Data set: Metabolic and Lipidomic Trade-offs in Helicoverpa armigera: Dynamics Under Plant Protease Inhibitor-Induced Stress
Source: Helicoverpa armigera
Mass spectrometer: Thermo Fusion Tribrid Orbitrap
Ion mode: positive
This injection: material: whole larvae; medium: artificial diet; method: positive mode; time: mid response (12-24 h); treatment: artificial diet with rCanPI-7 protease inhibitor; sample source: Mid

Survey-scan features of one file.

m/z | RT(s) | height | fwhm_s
428.211 | 35 | 9.5e4 | 9
286.138 | 35 | 9.0e4 | 9
608.382 | 35 | 8.7e4 | 9
520.329 | 35 | 8.7e4 | 11
566.424 | 35 | 8.6e4 | 7
577.258 | 35 | 8.3e4 | 7
286.149 | 35 | 8.0e4 | 9
723.327 | 35 | 7.7e4 | 8
302.205 | 35 | 7.6e4 | 9
302.194 | 35 | 7.5e4 | 5
255.132 | 35 | 7.4e4 | 7
375.185 | 35 | 7.0e4 | 11
598.316 | 35 | 6.6e4 | 7
442.263 | 35 | 6.5e4 | 7
681.316 | 35 | 6.4e4 | 7
318.200 | 35 | 6.4e4 | 15
344.179 | 35 | 6.2e4 | 7
373.206 | 35 | 5.9e4 | 7
493.227 | 35 | 5.9e4 | 7
527.279 | 35 | 5.7e4 | 11
270.143 | 35 | 4.7e4 | 9
270.191 | 35 | 4.2e4 | 9
265.110 | 37 | 1.1e6 | 11
478.167 | 37 | 6.0e5 | 9
282.047 | 37 | 4.2e5 | 9
537.300 | 37 | 3.7e5 | 11
336.211 | 37 | 3.2e5 | 6
307.042 | 37 | 3.1e5 | 7
280.090 | 37 | 2.9e5 | 9
381.077 | 37 | 2.5e5 | 7
279.132 | 37 | 2.4e5 | 9
260.051 | 37 | 2.1e5 | 9
273.047 | 37 | 2.1e5 | 7
591.250 | 37 | 1.9e5 | 9
557.145 | 37 | 1.8e5 | 7
648.272 | 37 | 1.8e5 | 7
286.174 | 37 | 1.7e5 | 9
480.278 | 37 | 1.6e5 | 16
515.113 | 37 | 1.4e5 | 9
388.252 | 37 | 1.4e5 | 11
432.278 | 37 | 1.4e5 | 9
549.204 | 37 | 1.3e5 | 7
336.153 | 37 | 1.2e5 | 9
344.226 | 37 | 1.2e5 | 13
453.341 | 37 | 1.2e5 | 13
541.259 | 37 | 1.2e5 | 9
272.159 | 37 | 1.1e5 | 9
261.143 | 37 | 1.1e5 | 11
745.288 | 37 | 1.1e5 | 7
381.151 | 37 | 1.1e5 | 7
476.304 | 37 | 9.9e4 | 13
269.159 | 37 | 9.8e4 | 13
543.129 | 37 | 9.6e4 | 7
472.273 | 37 | 9.2e4 | 9
339.226 | 37 | 9.2e4 | 9
357.211 | 37 | 9.2e4 | 9
401.285 | 37 | 9.1e4 | 11
385.242 | 37 | 8.9e4 | 9
371.226 | 37 | 8.8e4 | 7
415.252 | 37 | 8.6e4 | 11
261.129 | 37 | 8.6e4 | 11
395.130 | 37 | 8.1e4 | 7
300.200 | 37 | 8.1e4 | 9
290.133 | 37 | 8.0e4 | 13
330.200 | 37 | 7.4e4 | 9
258.179 | 37 | 7.4e4 | 9
495.244 | 37 | 7.4e4 | 9
327.199 | 37 | 7.4e4 | 11
440.248 | 37 | 7.4e4 | 9
334.051 | 37 | 7.3e4 | 7
424.216 | 37 | 6.5e4 | 7
326.206 | 37 | 6.3e4 | 13
328.137 | 37 | 6.1e4 | 9
320.158 | 37 | 5.8e4 | 9
591.214 | 37 | 5.7e4 | 7
523.252 | 37 | 5.6e4 | 9
358.195 | 37 | 5.4e4 | 9
268.164 | 37 | 5.1e4 | 11
272.195 | 37 | 4.7e4 | 9
399.258 | 37 | 4.7e4 | 7
485.233 | 37 | 4.5e4 | 7
392.179 | 37 | 4.2e4 | 9
383.227 | 37 | 4.1e4 | 9
321.129 | 39 | 7.9e5 | 9
377.143 | 39 | 6.5e5 | 13
257.991 | 39 | 6.5e5 | 5
273.119 | 39 | 4.3e5 | 5
425.108 | 39 | 3.3e5 | 11
415.099 | 39 | 2.8e5 | 9
283.173 | 39 | 2.8e5 | 13
365.155 | 39 | 2.8e5 | 9
409.181 | 39 | 2.6e5 | 9
255.216 | 39 | 2.6e5 | 11
371.238 | 39 | 2.0e5 | 7
437.178 | 39 | 1.9e5 | 9
453.207 | 39 | 1.9e5 | 9
222.987 | 39 | 1.9e5 | 5
382.188 | 39 | 1.8e5 | 7
575.256 | 39 | 1.7e5 | 7
407.011 | 39 | 1.6e5 | 7
